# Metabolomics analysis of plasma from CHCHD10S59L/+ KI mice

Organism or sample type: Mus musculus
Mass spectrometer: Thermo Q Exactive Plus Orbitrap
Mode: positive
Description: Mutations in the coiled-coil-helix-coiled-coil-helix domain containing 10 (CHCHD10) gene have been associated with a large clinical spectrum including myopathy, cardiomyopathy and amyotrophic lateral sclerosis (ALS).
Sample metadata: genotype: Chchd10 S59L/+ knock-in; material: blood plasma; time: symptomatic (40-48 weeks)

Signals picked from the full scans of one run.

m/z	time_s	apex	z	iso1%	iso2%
156.077	127	8.0e6	-	-	-
151.062	130	4.3e6	-	-	-
141.091	130	2.0e6	1	9	-
153.066	132	3.5e7	1	8	1
108.045	132	2.0e6	-	-	-
154.050	132	1.3e7	1	8	1
136.040	132	8.5e6	1	7	-
74.097	134	5.1e6	-	-	-
157.134	134	3.2e6	1	8	-
368.426	136	4.0e6	1	26	4
200.140	136	2.9e6	1	11	-
328.234	141	1.9e6	1	16	-
106.087	141	1.9e6	-	-	-
300.203	141	9.7e6	1	13	2
283.176	141	1.5e7	1	13	2
166.073	143	3.6e6	-	-	-
298.116	143	2.7e6	1	12	-
244.264	143	2.6e6	1	15	-
300.291	144	3.3e6	1	20	2
203.053	144	1.7e7	1	7	-
198.098	148	3.4e6	1	6	-
180.087	148	3.1e6	1	7	1
162.076	148	2.4e6	-	-	-
137.046	150	2.6e6	1	6	-
238.094	153	2.0e6	1	9	-
257.075	154	7.5e6	1	9	1
342.141	154	3.4e6	-	-	-
136.062	155	5.5e6	1	6	-
273.049	155	2.8e6	1	9	7
226.083	157	3.3e6	-	-	-
112.051	157	2.9e6	1	5	-
415.341	157	1.8e6	1	10	-
414.338	158	6.3e6	-	-	-
390.338	159	8.6e6	1	26	-
288.291	160	1.1e7	1	18	-
370.369	161	1.1e7	1	25	4
327.202	161	3.6e6	1	15	2
392.354	161	1.7e6	1	30	2
344.229	161	8.9e6	-	-	-
342.141	163	3.3e6	1	12	3
627.537	163	3.2e6	1	46	-
368.354	163	1.4e7	1	25	-
130.159	164	2.4e6	-	-	-
366.338	167	2.6e7	1	24	-
223.093	168	4.8e6	1	8	2
268.151	168	3.6e6	1	10	2
342.338	169	2.3e7	1	23	-
134.082	172	6.3e6	1	7	-
112.051	174	2.6e6	-	-	-
256.300	176	3.7e6	-	-	-
166.073	177	7.2e6	1	7	-
139.051	177	2.2e6	1	7	-
388.255	182	6.4e6	1	18	3
88.076	184	2.4e6	-	-	-
238.100	185	6.0e6	1	15	33
130.050	187	3.8e6	1	6	-
86.061	188	4.4e6	1	5	-
150.059	188	3.4e6	1	7	5
231.135	192	3.6e6	1	11	-
245.096	202	1.7e6	1	11	4
487.180	202	8.4e6	1	20	4
244.093	202	5.2e6	-	-	-
471.185	207	3.6e6	1	22	4
112.051	209	2.4e7	1	5	-
432.282	209	2.9e6	-	-	-
455.190	210	8.9e6	1	20	4
418.308	221	1.8e6	1	27	-
126.067	222	5.4e6	1	6	-
160.076	225	4.4e6	1	10	-
227.126	228	1.3e7	-	-	-
114.067	229	2.8e8	1	4	-
115.064	229	3.4e6	1	5	-
106.087	230	1.7e6	-	-	-
339.229	234	7.0e7	1	19	2
217.119	236	3.5e6	1	11	-
311.197	240	5.0e6	1	17	2
394.308	243	3.6e6	-	-	-
184.064	246	3.1e6	-	-	-
370.308	249	1.7e6	1	22	-
189.087	255	7.1e6	1	8	-
130.050	255	2.3e6	1	6	-
211.069	257	1.7e6	1	8	-
248.223	259	1.8e6	1	14	-
106.087	262	1.9e6	-	-	-
300.291	265	1.9e6	1	20	-
88.076	266	2.4e6	-	-	-
321.218	267	1.9e6	-	-	-
303.072	279	1.9e6	1	14	3
128.018	280	6.4e6	1	3	1
251.037	280	5.8e6	1	4	-
167.049	281	2.0e6	1	6	5
342.140	281	2.2e6	1	16	3
108.012	281	4.1e6	-	-	-
126.022	282	1.4e8	1	0	1
127.026	282	3.1e6	-	-	-
448.343	282	2.3e6	-	-	-
501.067	282	2.1e6	1	11	-
626.083	282	1.7e6	1	21	-
272.259	285	4.0e6	1	18	-
426.359	290	4.7e6	1	30	-
